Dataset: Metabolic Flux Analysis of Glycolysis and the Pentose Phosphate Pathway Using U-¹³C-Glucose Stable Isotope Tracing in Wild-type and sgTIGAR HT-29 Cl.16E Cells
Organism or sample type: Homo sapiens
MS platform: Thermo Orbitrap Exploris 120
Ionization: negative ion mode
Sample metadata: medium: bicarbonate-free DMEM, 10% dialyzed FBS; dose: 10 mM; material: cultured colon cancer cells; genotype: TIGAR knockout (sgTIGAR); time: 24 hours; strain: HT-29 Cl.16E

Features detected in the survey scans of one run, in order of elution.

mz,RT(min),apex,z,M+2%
111.0088,5.90,8.8e5,-,-
198.9179,5.90,3.8e5,-,-
336.8874,5.90,3.5e5,-,-
203.0673,5.90,2.6e5,-,-
149.0092,5.90,2.4e5,-,-
92.0345,5.91,6.6e5,-,-
456.8461,5.91,3.0e5,-,-
134.0361,5.91,2.3e5,-,-
194.9058,5.91,6.9e5,-,-
165.0193,5.91,3.6e5,1,-
238.9104,5.91,2.3e5,-,-
154.9656,5.92,2.9e5,-,-
117.0104,5.92,1.1e6,-,-
130.0227,5.92,2.5e5,-,-
74.0239,5.93,1.9e6,-,-
193.0265,5.93,1.0e6,-,-
73.0206,5.93,9.2e5,-,-
179.0293,5.93,8.4e5,-,-
177.0225,5.93,5.3e5,-,-
116.9286,5.93,5.0e5,-,-
134.8947,5.93,3.6e5,-,-
385.0013,5.93,3.0e5,-,-
178.0259,5.93,1.3e6,-,-
116.0256,5.93,7.5e5,-,-
72.0172,5.93,2.6e5,-,-
132.0294,5.94,1.6e6,-,-
296.0565,5.94,8.4e5,-,-
175.0158,5.95,7.7e5,-,-
129.0194,5.95,4.9e5,-,-
173.0091,5.95,2.9e5,-,-
87.0362,5.95,1.5e6,-,-
116.0256,5.95,1.4e6,-,-
86.0328,5.95,1.3e6,-,-
114.0188,5.95,7.8e5,-,-
131.0261,5.95,6.4e5,-,-
85.0295,5.95,4.4e5,-,-
115.0222,5.96,1.6e6,-,-
177.0226,5.96,1.4e6,-,-
130.0227,5.96,1.2e6,-,-
175.0160,5.96,8.0e5,-,-
176.0192,5.96,5.6e5,-,-
260.8923,5.96,2.6e5,-,-
364.9608,5.96,2.3e5,-,-
282.9577,5.97,4.6e5,-,-
327.0705,5.97,4.0e5,-,-
342.8953,5.97,2.2e5,-,-
116.0256,5.97,1.0e6,-,-
116.9286,5.98,5.3e5,-,-
146.9660,5.98,4.5e5,-,-
194.9059,5.98,9.5e5,-,-
191.0572,5.99,2.2e5,-,-
91.0505,6.00,4.4e5,-,-
241.0595,6.00,3.5e5,-,-
178.9727,6.00,2.9e5,-,-
117.0104,6.00,1.3e6,-,-
195.0331,6.00,1.2e6,-,-
112.0517,6.00,8.4e5,-,-
111.0088,6.00,8.4e5,-,-
113.0155,6.01,5.4e5,-,-
440.1325,6.01,2.3e5,1,-
583.0607,6.01,2.1e5,-,-
194.0685,6.01,1.0e6,-,-
195.0718,6.01,7.6e5,-,-
197.0398,6.01,1.3e6,1,-
145.0619,6.01,7.8e5,1,-
172.0008,6.01,4.2e5,-,-
219.5626,6.01,2.6e5,-,-
411.0217,6.02,1.7e6,1,4
74.0246,6.02,1.6e6,1,20
408.0117,6.02,1.0e6,-,-
92.0345,6.02,6.9e5,-,-
402.9949,6.02,3.9e5,1,-
147.0686,6.02,3.3e5,-,-
148.0720,6.02,3.2e5,-,-
88.0404,6.02,3.0e5,-,-
203.0231,6.02,2.9e5,-,-
72.9931,6.02,2.4e5,-,-
120.0125,6.02,2.3e5,-,-
73.0407,6.02,2.2e5,-,-
203.0674,6.02,1.9e6,1,-
115.0037,6.02,1.8e6,-,-
196.0365,6.02,1.7e6,-,-
74.0248,6.02,1.4e6,-,-
410.0184,6.02,1.3e6,-,-
208.0841,6.02,1.1e6,-,-
207.0808,6.02,9.2e5,-,-
195.0718,6.02,7.9e5,-,-
205.0741,6.02,7.0e5,-,-
115.0222,6.02,6.7e5,-,-
113.0155,6.02,6.5e5,-,-
280.0356,6.02,5.7e5,-,-
646.1678,6.02,5.5e5,1,-
122.9853,6.02,5.4e5,-,-
409.0150,6.02,5.1e5,-,-
185.0568,6.02,3.9e5,-,-
128.0354,6.02,3.7e5,-,-
210.0907,6.02,3.6e5,-,-
201.0710,6.02,3.4e5,1,13
116.0071,6.02,3.3e5,-,-
206.0774,6.02,3.3e5,-,-
209.0875,6.02,3.0e5,-,-
171.0411,6.02,2.5e5,-,-
190.0735,6.02,2.3e5,1,-
90.0188,6.02,2.2e5,-,-
111.0088,6.03,1.1e6,-,-
608.2120,6.03,1.1e6,1,-
791.2781,6.03,7.0e5,1,12
239.0166,6.03,4.0e5,-,-
851.2162,6.03,2.5e5,1,-
117.0104,6.04,1.7e6,-,-
92.0345,6.04,7.9e5,-,-
996.3258,6.04,2.3e5,-,-
115.0037,6.04,1.7e6,-,-
630.1939,6.04,1.0e6,1,-
112.0517,6.04,7.8e5,-,-
813.2606,6.04,5.8e5,1,11
74.9998,6.04,3.6e5,-,-
132.0303,6.04,3.5e5,-,-
829.2339,6.04,3.5e5,1,-
974.3438,6.04,2.3e5,1,-
668.1504,6.04,2.1e5,1,-
201.0255,6.05,2.0e6,-,-
117.0105,6.05,1.4e6,-,-
135.0403,6.05,1.4e6,-,-
243.0832,6.05,4.3e5,-,-
179.0495,6.05,3.8e5,-,-
728.1710,6.05,3.3e5,-,-
545.1048,6.05,2.8e5,1,-
246.0732,6.05,2.4e5,-,-
134.0371,6.05,5.0e5,-,-
178.0461,6.05,3.5e5,-,-
750.1530,6.05,2.4e5,1,-
690.2164,6.05,2.2e5,1,-
327.0704,6.05,6.2e5,-,-
132.0303,6.05,4.0e5,1,-
135.0403,6.06,1.3e6,-,-
73.0206,6.06,6.3e5,-,-
91.0505,6.06,5.9e5,-,-
712.1972,6.06,4.7e5,-,-
116.0256,6.06,4.3e5,-,-
130.0874,6.06,3.5e5,-,-
118.0510,6.06,2.6e5,-,-
141.0170,6.06,1.7e6,-,-
529.1310,6.07,5.1e5,1,-
567.0868,6.07,2.8e5,-,-
204.9883,6.07,2.4e5,-,-
117.0105,6.07,1.3e6,-,-
112.0517,6.07,7.5e5,-,-
154.0622,6.07,5.6e5,-,-
73.0206,6.08,5.0e5,-,-
130.0874,6.08,3.0e5,-,-
259.0224,6.09,1.3e6,1,-
551.1130,6.09,2.4e5,-,-
134.0177,6.10,5.5e5,-,-
116.9286,6.10,4.9e5,-,-
197.0398,6.11,7.9e5,-,-
134.8947,6.12,2.8e5,-,-
112.0517,6.13,7.3e5,-,-
203.0148,6.13,3.8e5,-,-
327.0705,6.13,3.0e5,-,-
172.0008,6.13,3.0e5,-,-
113.0155,6.13,9.7e5,-,-
264.0392,6.13,3.6e5,-,-
112.0122,6.14,1.1e6,-,-
358.0843,6.14,6.1e5,-,-
241.0014,6.14,2.8e5,-,-
111.0088,6.14,2.1e6,-,-
115.0222,6.14,1.4e6,-,-
116.0256,6.14,1.2e6,-,-
114.0189,6.14,1.1e6,-,-
173.0092,6.14,3.3e5,-,-
87.0087,6.14,3.1e5,-,-
239.9980,6.14,2.6e5,-,-
178.0259,6.14,2.2e5,-,-
281.0280,6.14,7.2e5,-,-
216.9091,6.14,5.2e5,-,-
439.0963,6.14,4.2e5,1,-
175.0159,6.14,3.4e5,-,-
384.9919,6.14,2.8e5,-,-
516.1067,6.14,2.5e5,1,-
363.0100,6.15,1.3e6,-,-
441.1029,6.15,2.3e5,1,-
176.9169,6.16,4.9e5,-,-
179.8826,6.16,1.3e6,-,-
377.9936,6.16,6.8e5,-,-
97.9595,6.16,6.5e5,-,-
617.8920,6.16,4.3e5,1,18
497.9427,6.16,3.5e5,-,-
79.9573,6.16,3.1e5,-,-
134.0472,6.16,2.9e5,-,-
218.9052,6.16,2.7e5,-,-
261.8348,6.16,2.2e5,-,-
116.9286,6.17,8.5e5,-,-
336.8589,6.17,5.8e5,-,-
456.8081,6.17,5.5e5,-,-
203.0866,6.17,4.1e5,-,-
260.8395,6.17,3.9e5,-,-
236.8837,6.17,3.5e5,-,-
737.8421,6.17,3.2e5,-,-
118.9421,6.17,2.5e5,-,-
576.7570,6.17,2.1e5,-,-
174.9374,6.17,1.3e6,-,-
196.8853,6.17,1.2e6,-,-
200.9452,6.17,3.1e5,-,-
133.0143,6.18,8.1e5,-,-
134.8947,6.18,6.1e5,-,-
252.9148,6.18,3.1e5,-,-
156.9269,6.18,2.0e5,-,-
600.1153,6.18,9.9e5,-,-
249.0381,6.18,9.3e5,-,-
599.1119,6.18,8.9e5,-,-
594.0952,6.18,8.0e5,1,17
601.1186,6.18,7.5e5,1,28
294.9935,6.18,4.8e5,1,-
297.0002,6.18,4.4e5,1,-
196.8949,6.18,3.4e5,-,-
281.0280,6.18,3.1e5,-,-
300.0103,6.18,3.0e5,-,-
299.0069,6.18,3.0e5,-,-
243.0180,6.18,2.7e5,-,-
301.0138,6.18,2.3e5,-,-
260.8733,6.18,2.1e5,-,-
116.0256,6.19,1.1e6,-,-
112.0121,6.19,9.9e5,-,-
114.0189,6.19,9.3e5,-,-
593.0917,6.19,2.5e5,-,-
111.0088,6.19,2.0e6,-,-
115.0222,6.19,1.3e6,-,-
113.0155,6.19,1.2e6,-,-
146.0459,6.19,3.4e5,-,-
239.9980,6.19,3.2e5,-,-
173.0092,6.19,2.9e5,-,-
117.0104,6.19,5.4e5,-,-
241.0014,6.19,3.3e5,-,-
134.0472,6.19,2.5e5,-,-
133.0143,6.20,1.6e6,-,-
135.0210,6.20,1.5e6,-,-
118.0138,6.20,1.2e6,-,-
74.0239,6.20,4.2e5,-,-
141.0170,6.20,1.5e6,-,-
96.9599,6.20,9.2e5,-,-
146.9660,6.20,4.2e5,-,-
194.9059,6.22,1.3e6,-,-
134.0472,6.22,9.1e5,-,-
187.9956,6.22,4.6e5,-,-
196.8949,6.23,4.0e5,-,-
111.0088,6.23,1.3e6,-,-
216.0181,6.23,9.3e5,-,-
313.9951,6.23,6.0e5,-,-
281.0280,6.23,4.5e5,-,-
87.0087,6.23,2.8e5,-,-
630.9514,6.23,2.4e5,-,-
259.0224,6.24,1.3e6,1,-
96.9696,6.24,1.2e6,-,-
533.9905,6.24,6.2e5,-,-
554.9565,6.24,4.7e5,-,-
241.0595,6.24,2.8e5,-,-
247.9625,6.24,2.0e5,-,-
136.0243,6.24,1.6e6,-,-
217.0030,6.24,1.2e6,-,-
434.0490,6.24,8.5e5,-,-
532.9872,6.24,8.1e5,-,-
239.0335,6.24,5.6e5,-,-
238.0302,6.24,5.0e5,-,-
800.9706,6.24,4.9e5,2,-
278.8717,6.24,4.5e5,-,-
609.9611,6.24,4.0e5,-,-
598.0042,6.24,3.9e5,-,-
240.0369,6.24,3.8e5,-,-
265.1479,6.24,3.1e5,-,-
811.9604,6.24,2.8e5,2,-
541.9582,6.24,2.8e5,2,-
797.9608,6.24,2.7e5,2,-
810.4558,6.24,2.4e5,-,-
184.0102,6.24,2.4e5,-,-
268.9891,6.24,2.4e5,-,-
235.9736,6.24,2.3e5,-,-
169.9852,6.24,2.2e5,-,-
724.2015,6.24,2.2e5,-,-
803.9768,6.24,2.1e5,-,-
137.0573,6.24,1.5e6,-,-
519.9830,6.24,1.2e6,2,-
527.9578,6.24,1.2e6,1,14
345.0088,6.24,1.0e6,-,-
267.4841,6.24,1.0e6,-,-
236.0235,6.24,9.7e5,1,-
521.9899,6.24,9.3e5,-,-
119.0171,6.24,8.7e5,-,-
591.9926,6.24,7.4e5,-,-
112.0517,6.24,7.1e5,-,-
791.4878,6.24,6.9e5,2,-
735.2384,6.24,5.7e5,-,-
264.4741,6.24,5.1e5,2,-
787.4753,6.24,4.8e5,2,-
471.0189,6.24,3.7e5,-,-
268.4871,6.24,3.4e5,-,-
617.9885,6.24,2.9e5,1,-
631.9554,6.24,2.8e5,-,-
516.9729,6.24,2.8e5,-,-
571.9752,6.24,2.7e5,1,-
414.9273,6.24,2.7e5,-,-
472.0222,6.24,2.7e5,-,-
260.8608,6.24,2.5e5,-,-
612.9410,6.24,2.5e5,-,-
613.9440,6.24,2.4e5,1,-
550.9853,6.24,2.3e5,-,-
717.0433,6.24,2.1e5,-,-
218.0128,6.24,2.1e5,-,-
264.9802,6.24,2.1e5,-,-
392.9034,6.25,1.9e6,1,17
426.0221,6.25,1.4e6,1,-
433.0456,6.25,1.4e6,-,-
510.0019,6.25,1.3e6,-,-
530.4656,6.25,9.8e5,-,-
138.0607,6.25,7.6e5,-,-
267.9858,6.25,5.7e5,-,-
508.9986,6.25,5.5e5,-,-
396.9167,6.25,5.2e5,-,-
527.9704,6.25,4.9e5,1,-
544.4668,6.25,4.3e5,2,-
570.9720,6.25,3.4e5,-,-
599.0058,6.25,3.1e5,-,-
590.9896,6.25,2.6e5,-,-
716.0403,6.25,2.4e5,-,-
473.0254,6.25,2.3e5,-,-
551.9883,6.25,2.1e5,-,-
541.4570,6.25,2.0e5,-,-
202.0788,6.25,1.5e6,1,-
410.9139,6.25,9.9e5,1,15
519.4815,6.25,9.6e5,-,-
113.0155,6.25,9.4e5,-,-
266.9825,6.25,8.6e5,-,-
614.9777,6.25,7.3e5,-,-
801.9733,6.25,5.9e5,2,-
435.0523,6.25,4.4e5,-,-
536.9872,6.25,3.3e5,-,-
296.8823,6.25,3.2e5,-,-
786.4729,6.25,2.7e5,-,-
158.9391,6.25,2.6e5,-,-
813.4647,6.25,2.5e5,2,-
809.4525,6.25,2.5e5,2,-
120.0125,6.25,2.4e5,-,-
287.9880,6.25,2.2e5,-,-
157.0357,6.25,2.1e5,-,-
522.4915,6.26,1.8e6,-,-
530.9672,6.26,1.1e6,2,-
202.0263,6.26,1.0e6,-,-
194.0298,6.26,9.1e5,-,-
112.0122,6.26,8.2e5,-,-
203.0866,6.26,7.8e5,-,-
265.4820,6.26,4.9e5,-,-
786.9741,6.26,4.8e5,-,-
549.9397,6.26,3.3e5,-,-
810.9578,6.26,2.3e5,2,-
615.9809,6.26,9.6e5,1,-
803.4777,6.26,3.5e5,1,-
136.0243,6.27,1.4e6,-,-
556.9633,6.27,3.3e5,1,-
812.9636,6.27,2.9e5,-,-
111.0088,6.28,1.3e6,-,-
168.9894,6.28,5.6e5,-,-
91.0505,6.28,3.9e5,-,-
555.9596,6.28,4.9e5,-,-
535.9973,6.28,2.4e5,-,-
203.0231,6.29,6.5e5,-,-
112.0517,6.29,6.3e5,-,-
534.9938,6.29,4.4e5,-,-
114.0189,6.30,8.3e5,-,-
111.0088,6.30,1.5e6,-,-
141.0170,6.32,1.1e6,-,-
114.0188,6.32,8.9e5,-,-
111.0088,6.32,1.7e6,-,-
112.0121,6.32,1.1e6,-,-
135.0210,6.32,5.6e5,-,-
237.0735,6.32,2.4e5,-,-
451.0759,6.32,2.2e5,-,-
429.0939,6.33,2.0e6,-,-
116.0255,6.33,1.6e6,-,-
78.9590,6.33,1.3e6,-,-
340.0730,6.33,1.2e6,1,5
261.0113,6.33,1.2e6,-,-
113.0155,6.33,1.1e6,-,-
342.0797,6.33,9.6e5,-,-
343.0830,6.33,8.4e5,1,-
432.1040,6.33,7.7e5,-,-
447.0626,6.33,4.2e5,1,20
168.0431,6.33,4.0e5,-,-
233.0600,6.33,3.5e5,-,-
254.9911,6.33,3.0e5,-,-
345.0898,6.33,2.7e5,-,-
113.0356,6.33,2.2e5,-,-
253.0773,6.33,2.1e5,-,-
229.0466,6.33,1.5e6,1,18
247.0572,6.33,6.6e5,1,16
235.0667,6.33,4.8e5,-,-
236.0701,6.33,4.6e5,-,-
232.0567,6.33,4.0e5,-,-
388.0400,6.33,3.7e5,1,-
391.0501,6.33,3.5e5,1,-
173.0091,6.33,3.3e5,-,-
